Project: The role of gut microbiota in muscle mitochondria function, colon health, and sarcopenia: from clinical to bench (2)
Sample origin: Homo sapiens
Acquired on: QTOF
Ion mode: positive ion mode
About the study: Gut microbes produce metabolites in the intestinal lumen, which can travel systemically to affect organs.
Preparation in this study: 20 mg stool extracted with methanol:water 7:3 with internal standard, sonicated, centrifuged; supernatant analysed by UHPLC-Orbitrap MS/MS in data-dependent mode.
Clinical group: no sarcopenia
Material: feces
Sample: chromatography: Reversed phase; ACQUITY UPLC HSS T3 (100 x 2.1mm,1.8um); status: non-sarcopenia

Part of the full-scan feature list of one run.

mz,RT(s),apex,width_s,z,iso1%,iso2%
266.138,75,4.1e2,17,-,-,-
251.139,75,2.7e2,2,-,-,-
172.144,75,5.1e2,3,-,-,-
437.125,75,5.1e2,4,-,-,-
240.124,75,4.7e2,11,-,-,-
259.129,75,4.5e2,4,-,-,-
167.023,75,3.0e2,2,-,-,-
257.977,75,2.8e2,3,-,-,-
94.041,75,2.7e2,7,-,-,-
147.116,76,6.3e2,6,-,-,-
239.139,76,5.2e2,7,-,-,-
170.092,76,4.1e2,5,-,-,-
211.143,76,4.0e2,12,-,-,-
257.150,76,3.6e2,11,-,-,-
262.144,76,3.5e2,7,-,-,-
805.291,76,3.3e2,3,-,-,-
416.214,76,3.0e2,4,-,-,-
190.086,76,8.2e2,6,-,-,-
282.155,76,5.0e2,3,-,-,-
251.074,76,3.9e2,2,-,-,-
211.112,76,3.8e2,12,-,-,-
214.144,76,2.4e2,5,-,-,-
411.134,77,5.9e2,5,-,-,-
269.113,77,4.5e2,7,-,-,-
215.102,77,4.1e2,4,-,-,-
204.008,77,3.6e2,3,-,-,-
185.997,77,9.9e2,3,-,-,-
291.070,77,8.6e2,3,-,-,-
233.069,77,7.5e2,2,-,-,-
253.119,77,6.6e2,13,-,-,-
292.140,77,6.2e2,13,-,-,-
269.088,77,5.4e2,2,-,-,-
82.015,77,4.4e2,7,-,-,-
307.044,77,4.2e2,3,-,-,-
375.212,77,3.8e2,3,-,-,-
236.093,77,3.4e2,19,-,-,-
136.062,77,2.5e2,5,-,-,-
254.161,78,6.1e2,3,-,-,-
143.002,78,5.5e2,3,-,-,-
234.085,78,4.2e2,5,-,-,-
134.979,78,3.9e2,4,-,-,-
231.083,78,3.0e2,3,-,-,-
74.061,78,9.5e2,4,-,-,-
185.092,78,8.1e2,6,-,-,-
56.966,78,7.5e2,9,-,-,-
221.016,78,4.9e2,4,-,-,-
297.145,78,3.2e2,6,-,-,-
173.078,79,7.2e2,4,-,-,-
149.019,79,6.7e2,4,-,-,-
187.046,79,5.6e2,3,-,-,-
175.977,79,5.1e2,3,-,-,-
176.107,79,4.9e2,8,-,-,-
237.130,79,3.6e2,7,-,-,-
225.005,79,3.3e2,2,-,-,-
218.139,79,3.3e2,5,-,-,-
294.154,79,9.2e2,9,-,-,-
276.123,79,7.7e2,10,-,-,-
165.110,79,5.7e2,8,-,-,-
248.128,79,5.3e2,10,-,-,-
411.183,79,4.4e2,14,-,-,-
195.076,79,4.2e2,4,-,-,-
270.096,80,2.9e2,4,-,-,-
194.962,80,2.6e2,3,-,-,-
111.984,80,3.1e2,4,-,-,-
81.033,80,2.8e2,4,-,-,-
182.117,81,7.6e2,12,-,-,-
157.097,81,4.6e2,5,-,-,-
265.119,81,3.8e2,15,-,-,-
198.088,81,3.6e2,5,-,-,-
240.133,81,9.8e2,4,-,-,-
179.118,81,4.0e2,9,-,-,-
240.170,81,3.5e2,4,-,-,-
288.088,81,3.3e2,3,-,-,-
212.101,82,1.0e3,10,-,-,-
168.064,82,4.0e2,9,-,-,-
235.108,82,3.0e2,5,-,-,-
160.097,82,9.1e2,4,-,-,-
200.128,82,5.4e2,8,-,-,-
252.084,83,8.5e2,6,-,-,-
147.119,83,3.1e2,8,-,-,-
300.149,83,3.0e2,6,-,-,-
187.155,83,4.6e2,6,-,-,-
247.048,83,4.1e2,7,-,-,-
207.113,83,3.9e2,14,-,-,-
289.939,83,3.1e2,11,-,-,-
83.050,84,5.4e2,10,-,-,-
206.081,84,5.3e2,8,-,-,-
239.104,84,4.7e2,23,-,-,-
251.101,84,4.6e2,10,-,-,-
335.180,84,3.3e2,2,-,-,-
232.097,85,5.0e2,5,-,-,-
210.076,85,4.4e2,3,-,-,-
268.202,85,3.3e2,5,-,-,-
86.061,85,9.9e2,8,-,-,-
159.969,85,2.8e2,5,-,-,-
153.066,86,8.0e2,4,-,-,-
375.212,86,7.1e2,6,-,-,-
256.119,86,4.6e2,8,-,-,-
189.992,86,3.5e2,13,-,-,-
267.098,86,3.4e2,3,-,-,-
159.992,86,2.8e2,6,-,-,-
218.117,86,9.6e2,9,-,-,-
160.109,86,4.4e2,3,-,-,-
366.155,86,3.0e2,6,-,-,-
181.097,87,4.2e2,13,-,-,-
404.191,87,4.2e2,2,-,-,-
69.516,87,3.5e2,3,-,-,-
140.082,88,9.9e2,5,-,-,-
142.976,88,9.3e2,29,-,-,-
244.129,88,8.6e2,6,-,-,-
91.055,88,7.6e2,7,-,-,-
125.026,88,5.8e2,38,-,-,-
177.948,88,4.6e2,37,-,-,-
115.952,88,4.2e2,26,-,-,-
84.045,88,3.0e2,3,-,-,-
158.020,88,2.7e2,4,-,-,-
190.988,89,2.8e2,4,-,-,-
182.067,89,8.4e2,5,-,-,-
81.034,89,6.6e2,15,-,-,-
198.123,89,3.9e2,3,-,-,-
105.045,89,3.4e2,3,-,-,-
113.964,90,7.4e2,44,-,-,-
155.082,91,7.7e2,4,-,-,-
226.116,91,4.2e2,4,-,-,-
174.051,92,8.6e2,5,-,-,-
273.144,92,7.2e2,6,-,-,-
232.132,92,4.2e2,8,-,-,-
271.129,92,8.4e2,5,-,-,-
143.019,92,5.2e2,47,-,-,-
246.994,92,4.2e2,3,-,-,-
85.029,92,4.1e2,12,-,-,-
206.113,92,3.5e2,7,-,-,-
674.169,92,3.2e2,2,-,-,-
259.049,92,3.1e2,2,-,-,-
205.969,93,6.8e2,4,-,-,-
53.020,93,6.8e2,45,-,-,-
213.087,93,4.5e2,8,-,-,-
200.022,93,2.8e2,8,-,-,-
141.040,93,8.8e2,39,-,-,-
126.022,93,4.6e2,47,-,-,-
302.208,93,4.3e2,4,-,-,-
287.972,93,4.0e2,3,-,-,-
91.015,93,3.7e2,25,-,-,-
213.132,93,3.3e2,3,-,-,-
166.051,93,2.6e2,3,-,-,-
245.161,94,8.8e2,6,-,-,-
184.060,94,5.0e2,9,-,-,-
126.999,94,3.1e2,7,-,-,-
221.128,94,3.1e2,9,-,-,-
190.107,94,2.8e2,3,-,-,-
288.170,94,2.6e2,2,-,-,-
159.994,94,3.6e2,14,-,-,-
345.201,94,3.0e2,3,-,-,-
166.123,95,4.7e2,9,-,-,-
230.103,95,4.6e2,5,-,-,-
301.130,95,4.2e2,5,-,-,-
229.118,95,3.7e2,7,-,-,-
195.119,95,3.6e2,14,-,-,-
104.993,95,5.1e2,23,-,-,-
111.003,95,4.1e2,3,-,-,-
183.052,96,1.1e3,4,-,-,-
192.066,96,9.0e2,4,-,-,-
226.109,96,4.7e2,3,-,-,-
128.951,96,3.6e2,27,-,-,-
186.059,96,2.8e2,2,-,-,-
212.092,96,4.4e2,22,-,-,-
290.139,96,4.3e2,11,-,-,-
181.072,96,3.5e2,3,-,-,-
172.133,96,3.4e2,2,-,-,-
256.964,97,9.0e2,36,-,-,-
225.125,97,3.0e2,4,-,-,-
96.962,97,3.0e2,5,-,-,-
86.061,97,2.9e2,5,-,-,-
238.108,97,8.7e2,17,-,-,-
289.939,97,5.1e2,22,-,-,-
61.527,97,4.3e2,9,-,-,-
278.090,97,4.1e2,5,-,-,-
136.923,97,3.8e2,25,-,-,-
190.988,97,3.0e2,12,-,-,-
70.981,98,8.6e2,44,-,-,-
151.123,98,5.4e2,12,-,-,-
237.124,98,4.0e2,7,-,-,-
232.133,98,3.8e2,8,-,-,-
200.091,98,3.7e2,4,-,-,-
251.103,98,3.2e2,5,-,-,-
128.070,98,3.0e2,3,-,-,-
193.100,98,3.0e2,7,-,-,-
211.108,98,7.3e2,6,-,-,-
131.930,98,6.2e2,32,-,-,-
112.953,98,6.2e2,40,-,-,-
202.086,98,5.4e2,12,-,-,-
203.090,98,4.8e2,7,-,-,-
71.953,98,4.6e2,67,-,-,-
331.948,98,3.4e2,5,-,-,-
246.111,98,3.4e2,3,-,-,-
293.150,98,3.1e2,7,-,-,-
228.050,98,3.1e2,4,-,-,-
330.107,99,1.1e3,5,-,-,-
273.180,99,5.1e2,5,-,-,-
143.070,99,3.8e2,10,-,-,-
